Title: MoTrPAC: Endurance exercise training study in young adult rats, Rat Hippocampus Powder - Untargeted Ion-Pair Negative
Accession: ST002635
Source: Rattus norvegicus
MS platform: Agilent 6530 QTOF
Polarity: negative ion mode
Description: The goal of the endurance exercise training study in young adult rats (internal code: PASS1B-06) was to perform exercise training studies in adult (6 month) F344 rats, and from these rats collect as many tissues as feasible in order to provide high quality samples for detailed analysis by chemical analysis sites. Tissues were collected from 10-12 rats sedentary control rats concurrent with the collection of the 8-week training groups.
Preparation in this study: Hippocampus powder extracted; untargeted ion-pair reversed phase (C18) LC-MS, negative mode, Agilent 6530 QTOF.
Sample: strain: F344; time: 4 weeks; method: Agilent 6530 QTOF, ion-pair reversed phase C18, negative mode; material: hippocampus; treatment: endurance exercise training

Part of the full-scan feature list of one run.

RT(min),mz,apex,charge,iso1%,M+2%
14.54,1152.052,1.5e3,-,-,-
14.54,1056.037,1.4e3,-,-,-
14.54,1158.049,1.4e3,-,-,-
14.54,1004.024,1.3e3,-,-,-
14.54,390.000,1.2e3,-,-,-
14.55,741.808,4.4e3,-,-,-
14.55,1062.022,3.9e3,-,-,-
14.55,489.364,2.8e3,-,-,-
14.55,996.025,1.6e3,-,-,-
14.55,966.006,1.6e3,-,-,-
14.55,551.324,1.4e3,-,-,-
14.55,988.014,1.3e3,-,-,-
14.57,1128.027,2.1e3,-,-,-
14.57,1172.032,1.5e3,-,-,-
14.57,1161.028,1.4e3,-,-,-
14.57,1032.032,1.2e3,-,-,-
14.57,1179.030,1.2e3,-,-,-
14.57,1061.035,1.1e3,-,-,-
14.59,737.046,1.7e3,1,45,-
14.59,1158.023,1.7e3,-,-,-
14.59,1108.013,1.6e3,-,-,-
14.59,1114.023,1.4e3,-,-,-
14.59,132.922,1.2e3,-,-,-
14.60,990.990,3.8e3,-,-,-
14.60,309.174,3.3e3,-,-,-
14.60,279.164,2.7e3,-,-,-
14.60,992.007,1.4e3,-,-,-
14.60,1076.990,1.4e3,-,-,-
14.62,815.267,4.7e3,-,-,-
14.62,1160.928,2.8e3,-,-,-
14.62,745.459,2.3e3,-,-,-
14.62,731.295,2.1e3,-,-,-
14.62,647.318,1.7e3,-,-,-
14.62,1148.018,1.7e3,-,-,-
14.62,906.997,1.7e3,-,-,-
14.62,1064.019,1.6e3,-,-,-
14.62,551.311,1.3e3,-,-,-
14.62,1112.023,1.3e3,-,-,-
14.62,565.323,1.1e3,-,-,-
14.64,906.010,4.5e3,1,35,-
14.64,815.281,4.4e3,1,42,-
14.64,900.054,3.1e3,-,-,-
14.64,810.597,3.0e3,-,-,-
14.64,478.149,2.8e3,-,-,-
14.64,745.471,2.4e3,-,-,-
14.64,567.104,2.2e3,1,49,-
14.64,1128.035,1.7e3,-,-,-
14.64,1098.031,1.7e3,-,-,-
14.64,527.324,1.4e3,-,-,-
14.64,505.344,1.4e3,-,-,-
14.64,1192.042,1.3e3,-,-,-
14.64,1010.030,1.2e3,-,-,-
14.64,1092.029,1.2e3,-,-,-
14.65,557.426,3.7e3,1,38,-
14.65,475.174,3.4e3,-,-,-
14.65,130.942,3.1e3,-,-,-
14.65,1075.968,2.7e3,-,-,-
14.65,394.168,2.3e3,-,-,-
14.65,1123.396,2.1e3,1,80,-
14.65,374.159,2.0e3,-,-,-
14.65,1130.020,1.7e3,-,-,-
14.65,767.448,1.4e3,-,-,-
14.65,1164.037,1.4e3,-,-,-
14.65,1155.037,1.1e3,-,-,-
14.65,1153.025,1.1e3,-,-,-
14.67,572.312,5.0e3,-,-,-
14.67,953.445,4.9e3,1,62,29
14.67,730.301,4.2e3,-,-,-
14.67,931.463,3.4e3,-,-,-
14.67,900.255,3.3e3,-,-,-
14.67,985.233,2.8e3,-,-,-
14.67,1038.421,2.8e3,1,82,-
14.67,1070.210,2.4e3,1,47,-
14.67,735.411,2.0e3,-,-,-
14.67,902.420,1.9e3,-,-,-
14.67,824.553,1.7e3,-,-,-
14.67,506.202,1.6e3,-,-,-
14.67,1140.035,1.6e3,-,-,-
14.67,472.002,1.5e3,-,-,-
14.67,1166.044,1.5e3,-,-,-
14.67,1058.032,1.2e3,-,-,-
14.67,565.332,1.2e3,-,-,-
14.69,199.170,2.1e3,-,-,-
14.69,880.444,2.0e3,1,58,-
14.69,554.295,1.8e3,-,-,-
14.69,563.124,1.8e3,-,-,-
14.69,924.403,1.5e3,-,-,-
14.69,495.323,1.3e3,-,-,-
14.69,143.991,1.3e3,-,-,-
14.70,481.257,4.3e3,1,33,-
14.70,397.225,3.2e3,-,-,-
14.70,570.328,2.6e3,-,-,-
14.70,545.275,2.4e3,1,50,-
14.70,441.251,2.1e3,-,-,-
14.70,468.283,1.9e3,-,-,-
14.70,497.314,1.8e3,-,-,-
14.70,558.292,1.5e3,-,-,-
14.70,867.443,1.4e3,1,60,-
14.70,491.322,1.3e3,-,-,-
14.70,725.286,1.2e3,-,-,-
14.70,1042.016,1.1e3,-,-,-
14.70,587.327,1.1e3,-,-,-
14.72,809.598,5.2e3,-,-,-
14.72,552.329,2.3e3,-,-,-
14.72,616.249,1.9e3,-,-,-
14.72,528.473,1.6e3,-,-,-
14.72,1026.021,1.2e3,-,-,-
14.74,1044.172,4.1e3,1,35,20
14.74,783.292,2.8e3,1,36,-
14.74,493.337,2.4e3,-,-,-
14.74,728.264,2.0e3,-,-,-
14.74,632.279,1.8e3,1,48,-
14.74,980.153,1.4e3,-,-,-
14.74,871.244,1.4e3,-,-,-
14.74,526.314,1.4e3,-,-,-
14.75,590.247,4.5e3,-,-,-
14.75,730.618,3.5e3,1,74,-
14.75,507.273,3.3e3,1,30,-
14.75,786.268,3.2e3,-,-,-
14.75,1129.148,2.9e3,1,48,-
14.75,1188.560,2.7e3,1,79,-
14.75,533.288,2.6e3,-,-,-
14.75,1015.133,1.6e3,-,-,-
14.75,868.268,1.3e3,-,-,-
14.75,824.609,1.2e3,-,-,-
14.75,592.252,1.1e3,-,-,-
14.77,760.203,4.6e3,1,36,-
14.77,522.303,3.4e3,-,-,-
14.77,930.160,2.8e3,-,-,-
14.77,637.277,2.4e3,-,-,-
14.77,725.226,1.8e3,-,-,-
14.77,668.628,1.4e3,-,-,-
14.77,945.476,1.4e3,-,-,-
14.77,571.329,1.3e3,-,-,-
14.77,1100.103,1.2e3,-,-,-
14.79,557.281,2.6e3,-,-,-
14.84,787.556,1.5e3,-,-,-
14.85,658.368,5.2e3,-,-,-
14.85,730.567,3.7e3,-,-,-
14.85,591.349,3.7e3,-,-,-
14.85,575.330,3.5e3,-,-,-
14.85,651.327,3.4e3,1,49,-
14.85,507.235,3.4e3,-,-,-
14.85,826.407,2.4e3,1,71,-
14.85,721.358,1.4e3,-,-,-
14.85,743.340,1.1e3,-,-,-
14.85,933.358,1.1e3,1,69,-
14.87,809.539,4.2e3,-,-,-
14.87,552.290,4.2e3,-,-,-
14.87,670.183,4.1e3,-,-,-
14.87,470.228,3.0e3,-,-,-
14.87,1004.930,2.7e3,1,52,-
14.87,928.019,2.5e3,-,-,-
14.87,953.422,2.5e3,1,58,-
14.87,533.247,1.9e3,-,-,-
14.87,225.169,1.6e3,-,-,-
14.87,848.388,1.6e3,1,81,-
14.87,1081.639,1.6e3,-,-,-
14.87,632.232,1.5e3,-,-,-
14.87,1013.189,1.4e3,-,-,-
14.87,1038.392,1.3e3,1,62,-
14.87,476.295,1.1e3,-,-,-
14.89,578.291,5.2e3,1,50,-
14.89,494.260,3.8e3,1,41,-
14.89,581.279,2.8e3,-,-,-
14.89,130.935,2.7e3,-,-,-
14.89,1089.909,2.3e3,1,39,-
14.89,667.575,2.1e3,-,-,-
14.89,1174.874,1.9e3,-,-,-
14.89,408.160,1.8e3,-,-,-
14.89,390.283,1.7e3,-,-,-
14.89,367.188,1.5e3,-,-,-
14.90,750.016,5.0e3,1,24,-
14.90,919.957,3.7e3,1,27,-
14.90,949.094,3.6e3,1,37,-
14.90,570.286,2.8e3,-,-,-
14.90,673.306,2.6e3,-,-,-
14.90,554.259,2.2e3,-,-,-
14.90,843.249,2.0e3,1,82,-
14.90,928.222,1.7e3,1,48,-
14.90,823.552,1.4e3,-,-,-
14.90,727.536,1.2e3,-,-,-
14.90,574.125,1.2e3,-,-,-
14.90,143.980,1.2e3,-,-,-
14.90,852.518,1.2e3,-,-,-
14.90,141.006,1.1e3,-,-,-
14.92,59.010,4.8e3,-,-,-
14.92,552.232,3.2e3,-,-,-
14.92,872.385,3.0e3,1,67,-
14.92,994.278,2.8e3,1,47,-
14.92,1049.483,2.4e3,1,62,-
14.92,957.356,2.2e3,1,79,-
14.92,688.233,2.2e3,-,-,-
14.92,340.178,2.1e3,-,-,-
14.92,493.301,2.0e3,-,-,-
14.92,435.178,2.0e3,-,-,-
14.92,691.206,2.0e3,-,-,-
14.92,558.254,1.9e3,-,-,-
14.92,1042.329,1.8e3,1,66,-
14.92,893.451,1.6e3,-,-,-
